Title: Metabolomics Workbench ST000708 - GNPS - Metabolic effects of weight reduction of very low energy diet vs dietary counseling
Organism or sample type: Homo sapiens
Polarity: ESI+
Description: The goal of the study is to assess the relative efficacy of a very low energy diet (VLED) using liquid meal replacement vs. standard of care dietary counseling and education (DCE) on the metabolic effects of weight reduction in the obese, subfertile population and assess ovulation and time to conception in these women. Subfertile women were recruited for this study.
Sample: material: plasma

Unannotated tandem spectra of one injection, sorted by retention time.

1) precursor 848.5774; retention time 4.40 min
848.570 (100), 830.568 (37), 184.072 (9), 789.496 (8), 665.510 (6), 664.488 (1), 789.466 (1), 788.487 (1), 845.855 (1), 790.564 (1), 592.265 (1)

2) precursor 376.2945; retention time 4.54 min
376.297 (100), 341.263 (17), 359.264 (10), 341.309 (10), 359.310 (10), 274.931 (9), 374.268 (6), 256.971 (5), 316.002 (4), 267.274 (3), 293.161 (1)

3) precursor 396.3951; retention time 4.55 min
396.394 (100), 59.063 (83), 338.348 (69), 338.370 (44), 338.333 (28), 217.149 (7), 295.139 (3)

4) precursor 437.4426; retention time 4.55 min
100.112 (100), 437.447 (92), 377.291 (90), 317.176 (30), 392.294 (20), 419.384 (15), 375.278 (14), 376.292 (13), 294.169 (11), 150.026 (10), 149.020 (7), 88.108 (6), 149.031 (6), 83.088 (6)

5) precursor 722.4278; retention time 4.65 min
722.427 (100), 621.310 (38), 102.129 (14), 509.186 (3), 565.248 (2), 433.156 (1)

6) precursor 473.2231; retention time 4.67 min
417.157 (100), 473.217 (40), 147.019 (11), 361.092 (11), 361.192 (10), 305.130 (9), 417.254 (8), 413.279 (7), 361.219 (5), 249.068 (5), 229.003 (4), 165.030 (4), 305.022 (4), 147.113 (3), 215.074 (3), 305.041 (3), 117.015 (2)

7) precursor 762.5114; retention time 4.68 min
762.502 (100), 621.488 (42), 313.265 (4), 184.071 (3), 638.495 (3), 267.208 (2), 744.487 (2), 485.391 (2), 621.544 (1), 760.073 (1), 744.604 (1)

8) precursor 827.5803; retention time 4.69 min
827.588 (100), 809.583 (98), 184.072 (18), 185.077 (4)

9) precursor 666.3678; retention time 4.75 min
666.367 (100), 621.311 (83), 509.189 (12), 565.251 (9), 453.118 (2), 433.155 (2)

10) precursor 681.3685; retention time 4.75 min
621.310 (100), 509.186 (37), 565.248 (34), 453.123 (10), 335.177 (9), 279.114 (5), 681.370 (5), 271.206 (5), 223.053 (4)

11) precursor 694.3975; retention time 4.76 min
694.399 (100), 621.312 (26), 579.540 (13), 74.100 (7), 509.174 (5), 565.240 (4), 453.129 (3), 184.069 (2), 279.113 (2), 335.168 (1), 622.304 (1), 579.593 (1), 223.057 (1), 565.269 (1), 677.560 (1), 271.199 (1), 453.141 (1), 692.185 (1)

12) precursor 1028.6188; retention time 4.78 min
621.311 (100), 638.340 (32), 1028.628 (12), 509.188 (7), 565.259 (5), 391.281 (2)

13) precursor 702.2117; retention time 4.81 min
702.218 (100), 355.071 (83), 644.300 (72), 371.103 (59), 429.093 (45), 445.123 (41), 341.017 (31), 184.073 (21), 667.176 (18), 267.004 (17), 223.063 (17), 281.050 (16), 643.299 (9), 297.083 (6), 463.125 (5), 149.041 (4), 315.096 (3), 207.029 (3)

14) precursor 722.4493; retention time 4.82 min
621.312 (100), 102.128 (55), 539.456 (8), 565.256 (7), 359.260 (7), 663.450 (6), 509.186 (4), 538.471 (4), 453.125 (4), 364.254 (4), 364.275 (4), 581.485 (3), 623.323 (3), 101.110 (3), 282.276 (3), 184.069 (2), 509.204 (2), 663.502 (2)

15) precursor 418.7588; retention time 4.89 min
341.178 (100), 418.758 (54), 295.197 (17), 359.191 (12), 409.753 (6), 283.261 (5), 323.194 (4), 86.098 (4), 359.211 (3), 162.951 (3), 127.167 (2), 125.005 (2)

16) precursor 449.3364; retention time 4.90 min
449.331 (100), 59.064 (60), 419.265 (17), 184.071 (10), 343.192 (7), 419.249 (4), 342.168 (4), 341.177 (3), 184.078 (3), 153.099 (2), 350.350 (2)

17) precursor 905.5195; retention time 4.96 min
905.528 (100), 820.544 (52), 761.468 (18), 847.572 (5), 637.488 (4), 846.512 (3), 637.463 (2), 823.578 (2), 645.466 (2), 786.480 (2), 845.467 (2), 788.490 (2), 843.529 (1), 845.511 (1), 887.625 (1), 847.641 (1)

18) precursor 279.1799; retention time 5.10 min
149.023 (100), 98.976 (85), 201.046 (54), 159.032 (44), 158.995 (33), 219.053 (9), 219.087 (9), 205.084 (7), 121.029 (6), 171.034 (6), 173.048 (5), 133.030 (4), 183.033 (3), 149.000 (3), 54.991 (3), 177.044 (3), 128.062 (2), 167.039 (2)

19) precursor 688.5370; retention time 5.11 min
688.543 (100), 184.072 (28), 185.078 (6), 670.548 (5), 490.467 (5), 163.115 (4), 508.485 (4), 369.355 (4), 576.270 (3), 632.362 (2), 493.470 (2), 478.473 (2), 678.530 (2), 675.541 (2), 632.321 (1), 676.552 (1), 493.495 (1)

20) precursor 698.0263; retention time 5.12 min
639.455 (100), 638.455 (87), 514.459 (71), 515.462 (55), 698.029 (14), 146.983 (4), 492.472 (3), 696.287 (2), 86.097 (2)

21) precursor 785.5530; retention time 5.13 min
767.570 (100), 184.072 (49), 185.075 (7)

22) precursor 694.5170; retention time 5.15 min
694.517 (100), 579.528 (27), 492.480 (14), 664.990 (6), 474.454 (5), 448.792 (4), 474.473 (3), 654.432 (3), 675.556 (2), 654.403 (2), 664.965 (2), 280.265 (2), 665.479 (1), 286.953 (1), 628.395 (1)

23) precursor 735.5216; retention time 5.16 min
735.522 (100), 697.535 (35), 184.076 (23), 676.474 (18), 638.464 (17), 514.458 (14), 697.495 (12), 677.542 (10), 638.445 (10), 676.454 (9), 675.960 (9), 369.361 (9), 677.529 (8), 459.777 (5), 718.528 (4), 714.459 (4), 705.523 (4), 676.517 (4)

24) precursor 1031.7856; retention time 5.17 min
1031.777 (100), 694.520 (9), 1011.305 (7), 723.584 (6), 971.459 (5), 958.782 (5), 492.457 (5), 697.526 (4), 1002.144 (2), 971.542 (2), 820.577 (2)

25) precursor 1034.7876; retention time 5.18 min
697.523 (100), 1034.794 (62), 638.461 (22), 514.466 (16), 643.556 (13), 848.576 (5), 697.573 (5)

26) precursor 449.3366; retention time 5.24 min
449.338 (100), 59.063 (73), 419.252 (19), 366.208 (7), 419.276 (3), 419.292 (3), 416.378 (3), 163.148 (3), 184.078 (2)

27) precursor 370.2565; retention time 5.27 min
370.259 (100), 162.947 (28), 361.252 (22), 262.251 (20), 222.022 (9), 184.071 (4), 239.141 (4), 136.932 (3), 361.275 (3), 294.224 (3), 173.125 (3), 118.919 (2), 353.345 (2), 353.327 (2), 227.138 (2), 189.163 (2), 309.196 (2), 69.071 (1)

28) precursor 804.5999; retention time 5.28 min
786.589 (100), 184.073 (23), 414.270 (7), 413.260 (6), 745.465 (4), 185.077 (4), 745.492 (4), 773.524 (3), 723.546 (3), 186.078 (2), 802.008 (2)

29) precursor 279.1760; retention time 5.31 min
149.023 (100), 98.975 (52), 201.047 (47), 159.033 (32), 219.090 (12), 158.997 (8), 205.085 (8), 121.028 (4), 173.048 (3), 177.043 (3), 167.038 (3), 219.054 (2), 173.059 (2), 57.071 (2)

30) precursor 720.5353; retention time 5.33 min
720.535 (100), 500.481 (10), 518.488 (8), 691.002 (6), 718.236 (3), 690.968 (2), 346.019 (2), 432.260 (2), 691.482 (2), 184.068 (2), 461.788 (2), 662.422 (2), 680.413 (1), 680.443 (1), 86.099 (1), 184.080 (1), 280.268 (1), 718.736 (1)
